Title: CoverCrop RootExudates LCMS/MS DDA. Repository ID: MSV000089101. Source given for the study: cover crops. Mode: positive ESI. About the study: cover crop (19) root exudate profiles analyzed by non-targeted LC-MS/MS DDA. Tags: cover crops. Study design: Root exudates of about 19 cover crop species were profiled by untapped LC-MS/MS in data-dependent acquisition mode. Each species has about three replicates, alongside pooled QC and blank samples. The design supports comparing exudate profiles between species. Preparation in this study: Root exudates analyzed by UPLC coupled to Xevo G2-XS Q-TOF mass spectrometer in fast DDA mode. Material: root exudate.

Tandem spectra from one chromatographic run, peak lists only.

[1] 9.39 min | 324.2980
Ion m/z:
289.2107; 83.0932; 283.2110; 285.1167; 81.0701; 218.1021; 137.1320; 242.1313; 146.0956; 83.0847; 226.1544; 193.0802; 253.1745; 178.0927; 251.1567; 266.1945; 324.3018; 149.0201; 156.0495; 237.1203; 239.1267; 194.0976; 203.1071; 284.0965; 292.2001; 98.1029; 133.1010; 151.1524; 224.8729; 251.1367; 267.1216; 281.1438; 284.2961; 306.2332; 307.1796; 191.0738
int:
100; 59; 57; 51; 50; 31; 26; 25; 23; 21; 20; 19; 19; 19; 19; 18; 17; 17; 17; 17; 16; 15; 15; 14; 14; 14; 14; 14; 14; 14; 14; 14; 14; 14; 14; 13

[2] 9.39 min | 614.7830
Ion m/z:
540.2918; 540.7935; 540.2758; 501.1046; 447.1811; 260.1785; 489.8706; 201.0837; 415.1038; 446.8091; 140.0859; 216.1237; 436.9167; 607.3708; 590.9996; 300.2736; 210.1099; 357.1523; 450.7551; 497.2593; 575.2652; 598.9695; 540.7581; 543.2729; 303.1972; 592.2845; 163.1141; 304.1984; 379.1407; 605.7992; 304.0078; 599.3145; 350.2992; 431.3388
int:
100; 94; 74; 67; 65; 62; 62; 55; 55; 54; 52; 52; 49; 49; 48; 46; 44; 44; 44; 44; 44; 44; 43; 43; 41; 40; 38; 38; 38; 38; 36; 36; 35; 35

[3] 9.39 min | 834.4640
Ion m/z:
834.4627; 553.1993; 715.3824; 501.2614; 683.7878; 704.7025; 97.0703; 624.7852; 665.1299; 771.3201; 639.8738; 709.6879; 541.4885; 646.2366; 801.5531; 555.1001; 545.3579; 691.3171; 830.3759; 424.1045; 678.9326; 539.2578; 373.0396; 663.3274; 602.2642; 713.0978; 714.7703; 794.8739; 226.1421; 265.1051; 478.3884; 553.2703; 678.6877; 816.5365
int:
100; 13; 10; 9; 8; 7; 6; 6; 6; 6; 5; 5; 4; 4; 4; 4; 4; 4; 4; 3; 3; 3; 3; 3; 3; 3; 3; 3; 3; 3; 3; 3; 3; 3

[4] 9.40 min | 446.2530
Ion m/z:
231.1390; 277.1793; 291.1517; 305.1762; 278.1805; 263.1605; 309.2114; 273.2794; 291.1669; 175.1527; 319.2424; 207.0413; 292.1610; 289.1919; 387.2085; 277.1947; 223.0724; 259.1300; 207.0353; 163.0790; 356.2171; 309.1905; 424.4680; 259.1429; 310.2177; 382.2462; 328.2417; 369.3374; 390.1333; 405.2258; 249.1278; 126.0999; 203.1490; 437.8929; 386.3098; 390.2120
int:
100; 80; 35; 35; 33; 26; 19; 17; 17; 17; 17; 17; 15; 13; 12; 11; 9; 9; 8; 8; 8; 7; 7; 7; 7; 7; 7; 7; 7; 7; 6; 6; 6; 6; 6; 6

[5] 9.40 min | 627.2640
Ion m/z:
608.3172; 613.3375; 215.1718; 615.3438; 309.0540; 594.4612; 349.2841; 99.0881; 232.9357; 270.1371; 481.2614; 189.0596; 227.0998; 117.0920; 350.1999; 528.2440; 272.2984; 278.1267; 281.0694; 286.0754; 373.1338; 416.3169; 586.2953; 141.0517; 210.0425; 215.1436; 360.1389; 443.2906; 474.2397; 298.1382; 477.6561
int:
100; 89; 55; 40; 37; 36; 35; 33; 31; 31; 29; 28; 26; 25; 25; 25; 24; 24; 24; 24; 24; 24; 24; 22; 22; 22; 22; 22; 22; 21; 21

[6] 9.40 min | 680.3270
Ion m/z:
606.3235; 553.7982; 590.7258; 606.8211; 603.7980; 652.3438; 580.7985; 192.1411; 386.1992; 542.1959; 165.0964; 194.1128; 270.1150; 344.1460; 585.0678; 77.0019; 319.2170; 661.3419; 570.2892; 588.2170; 357.1555; 514.5964; 524.1741; 604.3936; 265.1023; 466.2614; 467.1806; 557.6222; 639.3788; 663.3615; 582.9584
int:
100; 60; 47; 42; 38; 35; 30; 29; 29; 27; 25; 25; 25; 24; 24; 22; 22; 22; 21; 20; 19; 19; 19; 19; 18; 18; 18; 18; 18; 18; 17

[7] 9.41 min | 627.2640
Ion m/z:
349.1712; 605.9946; 574.3725; 188.0972; 233.1550; 208.0802; 613.0243; 539.8226; 201.0965; 215.1682; 481.7264; 533.2281; 601.2532; 311.1300; 439.2650; 157.1300; 218.0904; 296.1318; 592.3318; 597.2887; 103.0728; 207.0669; 211.1358; 311.1721; 311.6801; 392.1408; 475.1315; 491.2195; 581.2900; 606.6542; 610.3370; 423.3286; 538.3254
int:
100; 89; 59; 57; 57; 54; 51; 48; 43; 43; 43; 43; 41; 39; 38; 36; 36; 36; 36; 36; 34; 34; 34; 34; 34; 34; 34; 34; 34; 34; 34; 33; 33

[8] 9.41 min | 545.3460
Ion m/z:
516.7488; 487.3309; 464.9991; 510.2039; 364.9037; 445.0518; 290.1840; 323.1662; 345.9305; 460.1602; 357.1469; 463.3016; 234.1528; 217.1263; 357.0760; 425.3108; 463.0797; 133.0849; 527.2933; 147.0018; 262.1718; 157.0702; 444.2643; 479.7076; 500.1217; 505.3365; 509.1816; 195.0994; 259.0395; 303.1783; 351.1823; 495.7617; 514.2348
int:
100; 67; 52; 48; 43; 43; 41; 41; 41; 41; 39; 39; 38; 36; 36; 36; 36; 35; 35; 30; 30; 29; 29; 29; 29; 29; 29; 28; 28; 28; 28; 28; 28

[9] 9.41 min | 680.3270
Ion m/z:
680.3339; 569.3514; 662.4131; 465.1970; 606.3269; 182.0774; 490.2067; 498.4053; 639.3533; 266.0665; 513.0893; 484.2550; 634.7810; 636.3700; 265.0990; 658.8552; 321.1679; 438.2269; 617.8714; 314.9813; 301.1772; 374.1608; 545.3398; 575.0986; 603.3857; 607.3198; 658.7179
int:
100; 27; 19; 14; 14; 12; 12; 12; 11; 10; 10; 10; 9; 9; 9; 9; 9; 9; 9; 8; 8; 8; 8; 8; 8; 8; 8

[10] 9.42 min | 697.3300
Ion m/z:
697.3396; 210.0920; 210.0813; 409.1823; 411.1923; 211.0879; 410.1852; 371.1601; 640.1002; 310.1461; 689.7555; 311.1525; 110.0384; 409.2052; 517.2870; 440.1974; 611.9912; 411.2081; 579.4811; 412.2069; 500.1381; 221.1351; 348.3705; 629.2302; 118.0956; 176.0268; 311.1685; 523.2513; 655.3130; 657.7107; 678.1345; 305.1003; 123.9439; 412.1918; 187.0714; 277.1103
int:
100; 14; 12; 9; 5; 4; 3; 3; 2; 2; 2; 2; 2; 2; 1; 1; 1; 1; 1; 1; 1; 1; 1; 1; 1; 1; 1; 1; 1; 1; 1; 1; 1; 1; 1; 1

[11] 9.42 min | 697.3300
Ion m/z:
210.0826; 210.0951; 411.1946; 409.1863; 365.1524; 309.1308; 310.1269; 210.0719; 611.2101; 601.2822; 567.9509; 597.2880; 550.3817; 509.8800; 409.2018; 151.0747; 411.8578; 110.0467; 446.2846; 615.2563; 357.1310; 572.8881; 601.8508; 626.4695; 411.2139; 498.2461; 582.3693; 652.3529; 599.4509; 671.0073; 381.6587; 403.0986; 72.0441; 615.0002; 675.6328
int:
100; 78; 50; 39; 39; 26; 17; 15; 15; 15; 14; 14; 12; 10; 10; 9; 9; 8; 8; 8; 8; 8; 8; 8; 7; 7; 7; 7; 7; 7; 7; 7; 6; 6; 6

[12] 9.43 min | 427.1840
Ion m/z:
193.0943; 373.3080; 173.1356; 183.1174; 398.4422; 299.1212; 300.1625; 201.1773; 309.2903; 331.2264; 110.0421; 85.0396; 346.2967; 188.0308; 110.0376; 345.2081; 174.1403; 317.0914; 328.2445; 346.3468; 409.2528; 298.9431; 262.1138; 367.2556; 398.2922; 409.3269; 171.1143; 181.1069; 258.8211; 374.1468; 111.1074; 149.0169; 189.0795; 227.1096; 243.1821; 343.0561
int:
100; 85; 73; 67; 63; 62; 62; 58; 56; 56; 55; 52; 52; 50; 48; 48; 46; 46; 46; 46; 46; 44; 42; 42; 42; 42; 40; 40; 40; 40; 38; 38; 38; 38; 38; 38

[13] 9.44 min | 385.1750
Ion m/z:
304.2057; 135.1243; 246.1606; 373.2086; 265.2608; 304.0916; 212.9985; 283.3123; 134.0578; 200.0456; 162.9664; 273.2482; 100.1083; 231.0287; 151.0758; 236.0919; 275.2667; 183.0768; 313.1849; 207.1238; 339.1783; 345.2265; 77.0377; 126.0311; 132.9839; 254.9854; 302.2829; 304.1616; 313.1634; 314.0315; 362.9434; 154.9995; 344.1933; 377.1501; 343.1982; 345.2480
int:
100; 74; 51; 48; 46; 45; 43; 43; 42; 41; 38; 33; 32; 32; 29; 29; 29; 28; 28; 27; 27; 27; 25; 25; 25; 25; 25; 25; 25; 25; 25; 24; 24; 24; 23; 23

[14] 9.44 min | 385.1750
Ion m/z:
344.2355; 313.1770; 308.1191; 325.3319; 197.0847; 175.1495; 283.2734; 151.1209; 324.3284; 195.0930; 201.1109; 262.1286; 327.1958; 178.1380; 208.1039; 67.0561; 187.0528; 147.0732; 297.1604; 345.2093; 144.9910; 206.9717; 253.1103; 328.2055; 344.2232; 367.2533; 340.2014; 223.9108; 245.0381; 245.1512; 73.0662; 122.0316; 164.1264; 258.1486; 273.0992; 304.1675
int:
100; 82; 69; 69; 68; 56; 56; 50; 49; 44; 44; 44; 42; 37; 37; 36; 36; 33; 32; 32; 30; 30; 30; 30; 30; 30; 29; 28; 28; 28; 27; 27; 27; 27; 27; 27

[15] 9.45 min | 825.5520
Ion m/z:
825.5534; 693.4923; 641.5163; 717.2810; 513.3279; 553.1744; 563.1085; 658.3920; 741.3023; 750.0421; 611.1710; 731.4868; 638.2389; 417.2217; 455.1953; 544.9066; 645.4854; 451.2802; 527.6518
int:
100; 2; 2; 1; 1; 1; 1; 1; 1; 1; 1; 1; 1; 1; 1; 1; 1; 1; 1

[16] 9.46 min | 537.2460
Ion m/z:
138.0656; 519.3328; 222.0976; 501.3460; 292.2194; 125.0985; 433.7383; 411.1274; 389.9345; 371.2707; 100.1125; 112.1137; 389.0844; 473.3498; 126.0562; 379.1900; 470.2549; 265.1416; 436.1343; 226.2149; 453.2310; 302.1709; 304.1891; 411.2959; 120.0811; 206.1630; 297.2370; 321.1348; 345.1808; 357.1504; 416.8436; 497.2749; 166.1189; 169.0819; 289.1781; 317.2589
int:
100; 56; 55; 55; 48; 45; 44; 43; 40; 37; 36; 35; 33; 33; 31; 31; 31; 29; 29; 28; 28; 27; 27; 27; 25; 25; 25; 25; 25; 25; 25; 25; 24; 24; 24; 24

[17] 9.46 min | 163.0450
Ion m/z:
105.0348; 77.0385; 77.0444; 77.0492; 82.0202; 79.0603; 121.0941; 107.0521; 77.0330; 70.9851; 87.0245; 106.0354; 78.0415; 131.0488; 103.0534; 139.0487; 115.0580; 122.9672
int:
100; 46; 21; 11; 11; 10; 9; 9; 7; 6; 6; 6; 5; 5; 5; 5; 5; 5

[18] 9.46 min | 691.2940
Ion m/z:
357.1488; 358.1532; 551.3045; 551.2881; 519.2605; 439.0332; 388.8566; 651.3439; 379.2310; 643.3186; 583.3304; 487.2366; 480.2715; 216.1369; 525.2853; 562.8856; 651.4048; 357.2160; 653.3514; 654.9283
int:
100; 29; 11; 9; 7; 7; 4; 4; 4; 4; 4; 3; 2; 2; 2; 2; 2; 2; 2; 2

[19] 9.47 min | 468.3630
Ion m/z:
133.0843; 89.0592; 347.3378; 388.3102; 271.1018; 283.1660; 163.0710; 149.0960; 391.1683; 334.9194; 324.1469; 107.0907; 286.2587; 303.1348; 273.1563; 423.4537; 119.0865; 278.1525; 387.2000; 177.1114; 432.2657; 287.0997; 394.3539; 317.1909; 281.1132; 465.6872; 117.0926; 188.0764; 190.0024; 362.0374; 137.0905; 208.1345; 243.1923; 336.2043; 386.2255
int:
100; 45; 33; 30; 30; 29; 28; 28; 27; 26; 25; 23; 23; 23; 21; 21; 18; 18; 17; 16; 16; 15; 15; 15; 14; 14; 13; 13; 13; 13; 13; 13; 13; 13; 13

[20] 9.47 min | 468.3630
Ion m/z:
281.1229; 429.1625; 283.1868; 358.8899; 365.8928; 283.1959; 185.1413; 209.1181; 450.2865; 251.9657; 177.1203; 235.0385; 216.0719; 440.3089; 364.2027; 95.0887; 431.2503; 137.1313; 177.1116; 340.1569; 358.0043; 405.2032; 96.0948; 178.0839; 259.1346; 423.2140; 134.0947; 229.1395; 239.1488; 281.2072; 57.0690; 71.0758; 89.0659; 134.0895; 178.1212; 393.2334
int:
100; 82; 71; 67; 56; 53; 52; 52; 50; 48; 45; 45; 44; 42; 41; 38; 38; 36; 36; 36; 36; 36; 33; 33; 33; 33; 32; 32; 32; 32; 30; 30; 30; 30; 30; 30

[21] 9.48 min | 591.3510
Ion m/z:
265.1137; 223.0664; 470.2241; 424.2729; 207.0617; 419.2441; 327.1738; 367.2830; 509.2253
int:
100; 67; 46; 34; 33; 31; 28; 27; 24

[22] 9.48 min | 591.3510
Ion m/z:
265.1031; 265.1204; 472.3845; 171.1604; 520.3336; 577.1385; 123.1269; 503.2748; 506.3067; 239.0987; 319.8775; 504.1844; 535.0637
int:
100; 62; 59; 57; 56; 54; 53; 52; 47; 44; 43; 43; 43

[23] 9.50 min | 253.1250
Ion m/z:
189.0417; 189.0517; 233.0684; 161.0665; 139.0517; 145.0223; 100.9959; 183.0767; 145.0137; 233.0818; 117.0364; 188.1120; 136.0556; 119.0833; 239.1700; 231.0583; 253.1273; 142.1293; 143.0039; 145.0277; 154.0524; 160.0587; 83.9815; 103.0038; 140.9920; 227.1332; 147.0005; 157.0637; 170.0947; 83.0527; 98.9738; 130.1194; 157.0786; 149.0938; 141.0851; 83.0868
int:
100; 78; 73; 57; 50; 32; 30; 25; 24; 22; 21; 14; 13; 13; 12; 11; 11; 10; 10; 9; 9; 8; 7; 7; 7; 7; 7; 7; 7; 6; 6; 6; 6; 6; 6; 5

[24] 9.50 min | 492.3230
Ion m/z:
369.1029; 410.1253; 370.1006; 371.1030; 367.0841; 218.0608; 411.1658; 411.1297; 370.1123; 181.1683; 367.1035; 325.0340; 181.0586; 297.0125; 452.2569; 370.1336; 351.1337; 285.0021; 412.1206; 465.1304; 412.1349; 366.0988; 341.0464; 411.0851; 140.1140; 339.0576; 341.0819; 339.0739; 133.0996; 271.0904
int:
100; 18; 13; 13; 12; 9; 9; 8; 7; 6; 6; 6; 5; 5; 5; 5; 4; 4; 4; 4; 4; 3; 3; 3; 2; 2; 2; 2; 2; 2

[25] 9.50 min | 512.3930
Ion m/z:
328.2135; 133.0832; 357.1537; 178.1128; 482.5564; 345.0458; 512.3980; 223.1362; 210.0878; 242.1494; 203.1444; 260.1749; 201.1334; 198.0566; 360.1447; 453.3009; 273.2425; 161.0965; 494.2837; 309.2036; 122.0639; 209.0852; 473.1936; 332.0056; 469.2527; 80.9513; 385.1955; 505.2421; 134.0899; 299.1187; 337.2983; 374.2735; 110.0353; 279.1996; 287.1475; 299.1359
int:
100; 89; 71; 68; 62; 61; 51; 49; 48; 47; 44; 43; 42; 40; 38; 38; 37; 35; 34; 33; 32; 30; 30; 29; 29; 28; 28; 28; 27; 27; 27; 27; 25; 25; 25; 25

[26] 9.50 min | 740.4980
Ion m/z:
740.4871; 517.6158; 516.9348; 654.3182; 658.9135; 582.2846; 719.8921; 256.1288; 699.0995; 430.2626; 423.2495; 710.8862; 574.3066; 408.2689; 517.3295; 719.8690; 401.1407; 509.1321; 718.3578; 481.3660; 559.2703; 283.2066; 374.1291; 616.3018; 722.0310; 723.2139; 190.9060; 348.1083; 372.0994; 682.1541
int:
100; 12; 11; 10; 9; 7; 7; 6; 6; 5; 5; 5; 5; 5; 5; 5; 4; 4; 4; 4; 4; 4; 4; 4; 4; 4; 4; 3; 3; 3

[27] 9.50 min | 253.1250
Ion m/z:
145.0173; 233.0741; 139.0504; 189.0442; 161.0661; 189.0530; 100.9931; 117.0398; 234.0740; 145.0297; 97.1030; 234.0928; 117.0507; 183.0780; 238.1573; 172.0935; 88.9371; 174.0714; 94.0344; 97.0714; 189.0316; 238.1125; 138.1406; 229.0363; 190.0485; 91.0524; 117.0313; 152.0008; 195.1162; 210.1366; 239.0733; 69.0748; 191.0483; 212.1100; 96.0869; 100.1139
int:
100; 56; 48; 38; 35; 33; 24; 20; 15; 14; 13; 11; 9; 8; 7; 6; 6; 6; 6; 6; 6; 5; 5; 5; 4; 4; 4; 4; 4; 4; 4; 4; 4; 4; 4; 4

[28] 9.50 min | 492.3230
Ion m/z:
369.1048; 410.1258; 370.1023; 411.1582; 371.0977; 219.0789; 339.0603; 297.0088; 246.0910; 218.0614; 325.0594; 220.0584; 285.0100; 446.4294; 205.0499; 452.2413; 190.1307; 284.9888; 357.1424; 387.1200; 452.2242; 463.2530; 451.2246; 452.2668; 454.9976; 411.1289; 216.0531; 369.1348; 367.0835; 351.1291; 410.1548; 80.9527; 328.2067; 411.3172; 397.0701; 339.0690
int:
100; 33; 21; 14; 10; 8; 8; 7; 7; 7; 6; 6; 6; 5; 5; 4; 4; 4; 4; 4; 4; 4; 4; 4; 4; 4; 4; 4; 4; 3; 3; 3; 3; 3; 3; 3

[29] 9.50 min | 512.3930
Ion m/z:
133.0866; 177.1103; 293.2154; 374.2316; 89.0605; 327.2059; 177.1205; 210.0863; 324.3377; 359.1509; 353.2333; 180.1484; 285.0045; 343.1635; 462.1710; 272.0356; 303.1935; 407.8106; 409.1782; 469.4194; 352.1930; 429.6967; 110.0304; 144.0299; 165.0985; 203.1789; 213.1857; 368.9642; 407.2386; 413.1227; 207.0688; 423.3378
int:
100; 51; 36; 36; 33; 32; 31; 30; 29; 27; 26; 22; 19; 19; 19; 17; 17; 17; 17; 17; 17; 17; 16; 16; 16; 16; 16; 16; 15; 15; 14; 14

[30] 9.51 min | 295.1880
Ion m/z:
95.0853; 121.1031; 133.1009; 161.1328; 243.2187; 262.0981; 136.0538; 81.0738; 105.0715; 79.0558; 79.0502; 119.0892; 278.1278; 81.0363; 91.0586; 203.1775; 234.1309; 95.0579; 149.1417; 255.2356; 278.1982; 135.1228; 95.0479; 97.0990; 149.0992; 163.1136; 180.0620; 219.0947; 109.0672; 192.0944; 277.1613; 107.0915; 185.1223; 185.9123; 253.1803; 278.0948
int:
100; 85; 58; 48; 44; 42; 42; 41; 40; 36; 34; 33; 33; 32; 32; 32; 28; 27; 27; 27; 27; 26; 25; 25; 23; 23; 22; 22; 21; 21; 21; 20; 20; 20; 20; 20

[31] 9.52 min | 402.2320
Ion m/z:
267.2672; 267.2851; 303.1925; 362.2065; 279.1815; 388.1411; 202.1022; 362.9223; 140.1058; 184.1660; 169.0757; 207.0997; 265.1385; 269.8471; 328.2455; 349.0626; 219.1340; 361.2490; 224.0657; 268.1015; 385.2561; 161.0952; 236.9917; 67.0532; 131.0827; 255.0926; 263.1903; 280.8242; 365.2282; 320.1163; 361.2296; 91.0567; 99.0824; 251.1426; 264.1311; 319.1788
int:
100; 50; 36; 33; 31; 31; 23; 23; 22; 22; 21; 20; 20; 20; 20; 20; 20; 20; 19; 19; 19; 18; 18; 17; 17; 17; 17; 17; 17; 16; 16; 15; 15; 15; 15; 15

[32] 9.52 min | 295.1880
Ion m/z:
121.1091; 107.0895; 217.0636; 96.0626; 119.0829; 236.1573; 81.0314; 133.1009; 131.0882; 123.0782; 137.1361; 91.0532; 135.1141; 163.1460; 199.0307; 280.1172; 189.1591; 95.0910; 114.0713; 81.0420; 97.0672; 255.1774; 135.0794; 211.1822; 91.0580; 148.1168; 95.0484; 175.1447; 69.0692; 117.0748; 195.1131; 189.1699; 99.0459; 222.1085; 245.2392; 152.1174
int:
100; 83; 67; 56; 55; 51; 49; 49; 47; 44; 40; 39; 39; 36; 35; 35; 34; 33; 33; 32; 31; 31; 28; 28; 28; 28; 25; 25; 24; 24; 24; 24; 23; 23; 23; 22

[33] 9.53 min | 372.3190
Ion m/z:
311.2960; 88.0773; 312.3031; 106.0878; 70.0653; 133.0931; 328.3028; 173.1395; 239.0614; 280.0722; 135.1276; 121.1018; 137.0941; 186.7897; 243.1286; 91.0541; 181.1409; 234.1608; 311.0128; 327.3326; 240.1673; 77.0416; 106.0301; 225.1228; 248.1707; 309.0848; 319.1666; 337.2143; 158.1099; 171.9509; 186.0979; 204.1778; 209.0624; 221.1239; 241.1202; 356.1051
int:
100; 51; 45; 30; 11; 7; 7; 4; 4; 4; 4; 4; 4; 4; 4; 3; 3; 3; 3; 3; 3; 3; 3; 3; 3; 3; 3; 3; 3; 3; 3; 3; 3; 3; 3; 3

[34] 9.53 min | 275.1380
Ion m/z:
189.0442; 233.0705; 145.0220; 183.0802; 161.0656; 145.0133; 117.0358; 233.0616; 205.0887; 100.9937; 161.0581; 183.0869; 164.1125; 139.0548; 130.0549; 105.0700; 117.0472; 143.0021; 189.1324; 257.2390; 205.0752; 152.0666; 233.1218; 191.0357; 145.0963; 160.0485; 201.0493; 161.1198; 129.0754; 146.0213; 234.0709; 112.9817; 186.1413; 182.1476; 121.0966; 198.1203
int:
100; 75; 65; 50; 49; 37; 28; 26; 26; 23; 22; 22; 19; 15; 15; 13; 13; 13; 13; 12; 12; 11; 11; 10; 10; 10; 8; 8; 7; 7; 7; 7; 7; 7; 7; 6

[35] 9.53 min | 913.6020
Ion m/z:
913.6047; 847.2669; 363.1504; 882.9109; 133.0896; 263.0263; 441.1208; 873.1038; 680.7614; 884.3950; 615.0813; 832.2267; 872.3893; 868.5005; 873.8169; 167.0784; 648.3134; 860.3441; 609.1765; 857.7858; 895.5299; 265.0995; 529.3205; 578.2684; 731.1077; 745.2377; 751.9745; 829.2119; 507.0491; 579.8849; 823.9514; 638.3781; 165.0202; 592.2942
int:
100; 4; 4; 3; 3; 2; 2; 2; 2; 2; 2; 2; 2; 2; 2; 2; 2; 2; 1; 1; 1; 1; 1; 1; 1; 1; 1; 1; 1; 1; 1; 1; 1; 1

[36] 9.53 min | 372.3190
Ion m/z:
311.2964; 88.0769; 106.0851; 312.3008; 106.0929; 222.1474; 333.1012; 291.1898; 291.2892; 220.1829; 232.1423; 149.0619; 263.1389; 70.0690; 184.1137; 331.2061; 91.0563; 133.0892; 194.1250; 252.1469; 140.8261; 254.8795; 173.1396; 235.1465; 324.1921; 331.1199; 69.0720; 135.1154; 240.1655; 332.1117; 71.0693; 119.0867; 221.1361; 89.0582; 97.1004; 136.0784
int:
100; 60; 28; 16; 9; 8; 8; 7; 6; 6; 5; 5; 5; 4; 4; 4; 4; 4; 4; 4; 4; 4; 4; 4; 4; 4; 3; 3; 3; 3; 3; 3; 3; 3; 3; 3

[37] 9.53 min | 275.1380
Ion m/z:
189.0409; 161.0665; 233.0688; 145.0166; 183.0800; 183.0731; 137.0531; 205.0871; 189.0518; 205.0949; 145.0269; 117.0394; 73.0180; 234.0822; 139.0546; 105.0741; 100.9894; 190.0476; 152.0661; 259.0919; 129.0765; 167.1134; 100.9970; 91.0586; 86.0699; 174.0683; 147.1127; 234.1264; 219.1193; 242.1096; 161.1406; 100.9749; 167.0052; 103.0009; 106.0739; 136.0750
int:
100; 97; 78; 77; 54; 22; 21; 20; 20; 20; 15; 13; 12; 11; 10; 10; 10; 10; 8; 8; 7; 7; 7; 7; 6; 6; 6; 6; 5; 5; 4; 4; 4; 4; 4; 4

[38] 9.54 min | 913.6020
Ion m/z:
913.6099; 878.9483; 718.3630; 819.4039; 882.6697; 900.2596; 811.9501; 429.2038; 455.2471; 790.8180; 704.1987; 872.4658; 799.4659; 879.2739; 552.0342; 599.7267; 657.9456; 89.0630; 581.3812; 642.3017; 677.4425; 696.3582; 803.0557; 824.4260; 597.3572; 630.8942; 853.4882; 871.9672; 879.5354; 573.9420; 782.4525; 813.9547; 850.4921; 867.3494; 894.4483; 897.1552
int:
100; 2; 2; 2; 2; 2; 2; 1; 1; 1; 1; 1; 1; 1; 1; 1; 1; 1; 1; 1; 1; 1; 1; 1; 1; 1; 1; 1; 1; 1; 1; 1; 1; 1; 1; 1

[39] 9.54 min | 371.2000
Ion m/z:
311.2938; 88.0763; 133.0823; 105.0362; 89.0604; 121.1086; 137.0983; 145.0701; 330.1515; 219.1790; 371.2025; 107.0887; 183.0957; 251.1473; 99.9815; 283.1192; 201.0936; 97.0097; 151.1091; 265.1463; 326.1960; 174.0660; 191.0046; 195.1219; 206.1748; 267.2069; 279.1467; 119.0799; 177.0898; 211.0572; 247.1725; 257.1306; 270.0835; 279.1986; 168.0556; 170.0028
int:
100; 47; 40; 34; 32; 28; 25; 25; 19; 15; 15; 13; 13; 11; 10; 10; 10; 9; 9; 9; 9; 8; 8; 8; 8; 8; 8; 8; 8; 8; 8; 8; 8; 8; 7; 7

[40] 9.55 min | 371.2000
Ion m/z:
311.3072; 133.0849; 88.0747; 127.0534; 147.1238; 290.8340; 331.2437; 264.2109; 151.1060; 209.1071; 177.1345; 159.1231; 115.9609; 219.1904; 330.2026; 358.0995; 130.1192; 134.0923; 163.1402; 219.1330; 331.2296; 163.0963; 234.1565; 325.2526; 106.0849; 284.2459; 311.2901; 316.1534; 326.3329; 106.0926; 135.1098; 164.1487; 178.0954; 208.1999; 300.1211; 354.3114
int:
100; 58; 40; 31; 28; 28; 28; 27; 22; 22; 21; 20; 18; 18; 18; 18; 18; 17; 17; 15; 15; 14; 14; 14; 13; 13; 13; 13; 13; 13; 13; 13; 13; 13; 13; 13
